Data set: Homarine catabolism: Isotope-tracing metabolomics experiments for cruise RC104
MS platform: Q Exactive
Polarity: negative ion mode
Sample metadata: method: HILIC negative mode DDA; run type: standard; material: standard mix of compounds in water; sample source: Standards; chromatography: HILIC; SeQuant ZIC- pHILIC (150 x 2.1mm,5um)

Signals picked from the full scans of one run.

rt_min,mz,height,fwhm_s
8.92,191.0567,1.5e4,12
8.92,151.0615,1.3e4,33
8.94,177.0773,3.9e4,20
8.94,96.9835,2.3e4,11
8.94,94.0034,2.1e4,13
8.94,132.0192,1.6e4,19
8.94,100.0027,1.5e4,18
8.94,146.0543,1.4e4,23
8.94,177.0148,1.3e4,14
8.96,68.0129,7.4e4,9
8.96,162.0664,6.2e4,51
8.96,159.0667,6.1e4,11
8.96,61.9981,2.9e4,16
8.96,158.0462,2.0e4,25
8.96,92.0322,1.8e4,41
8.96,84.0190,1.7e4,12
8.96,188.0570,1.7e4,19
8.96,151.0502,1.6e4,29
8.96,154.0612,1.5e4,16
8.96,115.0136,1.5e4,7
8.96,138.0312,1.2e4,12
8.96,243.0996,1.2e4,5
8.96,319.1033,1.1e4,20
8.96,204.0883,1.1e4,18
8.99,282.0444,2.1e4,16
9.01,121.0282,3.4e4,5
9.01,107.9329,1.2e4,12
9.01,82.0479,1.1e4,19
9.01,230.1042,1.0e4,20
9.03,211.2799,4.5e4,28
9.03,146.9597,2.2e4,18
9.08,61.0168,7.5e4,8
9.08,216.0720,3.7e4,11
9.08,182.8241,2.9e4,11
9.08,121.0282,2.5e4,7
9.08,180.8262,1.4e4,12
9.08,115.0056,1.3e4,7
9.10,220.7662,6.4e4,20
9.10,163.8955,6.2e4,14
9.10,302.6825,3.0e4,11
9.10,158.8502,2.6e4,24
9.10,94.9734,1.1e4,41
9.13,304.6802,3.6e4,12
9.13,160.8483,3.3e4,27
9.13,306.6780,3.2e4,10
9.13,226.7604,3.0e4,19
9.13,168.0507,1.8e4,10
9.15,94.9917,5.4e4,19
9.15,159.0666,4.6e4,12
9.15,169.8487,2.9e4,21
9.15,167.8506,2.8e4,20
9.15,171.0191,1.5e4,11
9.15,300.6846,1.5e4,7
9.15,184.8220,1.2e4,10
9.15,188.0922,1.1e4,8
9.15,285.7521,1.1e4,7
9.17,165.8935,6.3e4,15
9.17,244.0525,3.0e4,8
9.17,273.0980,2.1e4,19
9.19,284.0453,1.9e4,16
9.19,199.0731,1.3e4,10
9.19,254.8818,1.3e4,10
9.19,61.9921,1.2e4,42
9.22,162.8464,1.6e4,29
9.24,186.0614,3.8e4,18
9.24,108.0191,3.1e4,7
9.24,94.0034,1.8e4,25
9.24,227.2011,1.6e4,69
9.24,139.9744,1.6e4,60
9.24,104.0241,1.6e4,11
9.24,160.0620,1.6e4,19
9.24,248.9730,1.4e4,12
9.24,325.1844,1.2e4,8
9.26,212.0257,1.8e4,30
9.26,69.0081,1.8e4,37
9.26,292.0266,1.5e4,15
9.26,151.0615,1.1e4,19
9.29,94.9917,5.0e4,14
9.29,62.9928,1.1e4,12
9.29,352.0886,1.0e4,9
9.31,311.1686,1.3e4,21
9.31,257.9471,1.1e4,15
9.33,212.0182,3.5e4,45
9.33,121.0283,3.3e4,12
9.33,112.0391,1.8e4,22
9.33,188.9387,1.4e4,11
9.35,211.2800,3.7e4,19
9.35,176.8165,2.2e4,44
9.35,96.9343,1.7e4,42
9.35,199.9564,1.6e4,65
9.35,132.0192,1.2e4,28
9.37,140.0455,2.0e4,39
9.37,119.9777,1.6e4,22
9.40,66.0085,3.6e4,25
9.40,116.5484,1.9e4,9
9.40,117.0194,1.4e4,19
9.40,157.0001,1.3e4,11
9.40,94.9853,1.2e4,22
9.42,178.8146,3.4e4,22
9.42,156.0557,1.7e4,30
